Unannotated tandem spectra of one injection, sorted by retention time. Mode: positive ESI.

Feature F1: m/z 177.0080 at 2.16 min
strong (>30%): 86.002 95.009 104.014
medium (5-30%): 76.998 86.995 87.996 96.006 97.006 105.013 108.996 116.006 117.004 118.002 125.011 126.011 146.007 147.007 174.988

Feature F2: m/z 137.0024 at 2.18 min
strong (>30%): 86.003 86.992 95.008 95.998 104.015
medium (5-30%): 76.996 77.987 87.999 97.004 116.007 125.010
weak (<5%): 78.992 87.929 94.905 94.982 105.005 118.997 125.963

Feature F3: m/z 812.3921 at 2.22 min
strong (>30%): 229.126 275.111 284.116 303.090 321.104 416.188 567.232
medium (5-30%): 131.086 155.085 157.102 183.116 201.125 277.112 287.122 339.113 416.686 548.251 549.215

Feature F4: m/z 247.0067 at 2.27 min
strong (>30%): 143.013 143.984 159.008 168.993 171.905 186.929 187.003
medium (5-30%): 90.903 108.916 125.003 140.995 153.897 157.012 168.919 189.919 199.063
weak (<5%): 107.049 125.970

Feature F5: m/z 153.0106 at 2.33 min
strong (>30%): 97.007 123.009 140.979
medium (5-30%): 74.930 78.998 100.006 104.959 104.994 108.989 109.012 110.021 118.017 122.968 134.923 138.997 141.018 141.985
weak (<5%): 90.984

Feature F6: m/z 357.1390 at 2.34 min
strong (>30%): 79.019
medium (5-30%): 105.070 115.055 128.065 131.052 141.070 153.069 154.078 155.087 157.061 161.061 169.102 178.080 179.084 197.095 243.101
weak (<5%): 129.067 170.104

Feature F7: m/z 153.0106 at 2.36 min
strong (>30%): 97.008 101.015 110.019 118.018 123.012 140.982 141.017
medium (5-30%): 78.995 79.018 90.980 100.995 104.958 104.995 108.988 121.906 127.002 132.014 141.988

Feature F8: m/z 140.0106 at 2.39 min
strong (>30%): 88.992 97.008 99.003 124.963
medium (5-30%): 78.996 79.021 80.992 98.975 109.976 110.009 110.987 112.866 117.013 119.014 122.988 123.979 125.003 140.014

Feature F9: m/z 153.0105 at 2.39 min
strong (>30%): 78.996 97.008 140.981 141.017
medium (5-30%): 88.993 90.946 90.976 101.013 108.990 109.011 110.018 118.017 122.971 123.007 124.986 132.014 138.994 141.983

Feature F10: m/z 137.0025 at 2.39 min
strong (>30%): 86.992 95.009 95.999 104.013
medium (5-30%): 77.988 78.996 86.002 87.994 97.004 116.007 125.010
weak (<5%): 71.006 80.012 87.926 102.951 105.018 108.000 119.924

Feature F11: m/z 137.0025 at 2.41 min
strong (>30%): 77.986 86.002 86.992 95.009 95.999 104.014
medium (5-30%): 76.998 87.999 97.003 102.953 116.007 118.995 125.012
weak (<5%): 85.925 87.928 106.009 109.988 117.998

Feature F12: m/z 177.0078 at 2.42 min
strong (>30%): 95.009 104.015
medium (5-30%): 76.995 86.002 86.997 87.993 96.003 97.004 105.013 107.000 108.996 116.007 117.004 117.999 125.012 126.010 146.009 147.007

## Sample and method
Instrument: Maxis II HD Bruker q-TOF
Run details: run type: standard
Title: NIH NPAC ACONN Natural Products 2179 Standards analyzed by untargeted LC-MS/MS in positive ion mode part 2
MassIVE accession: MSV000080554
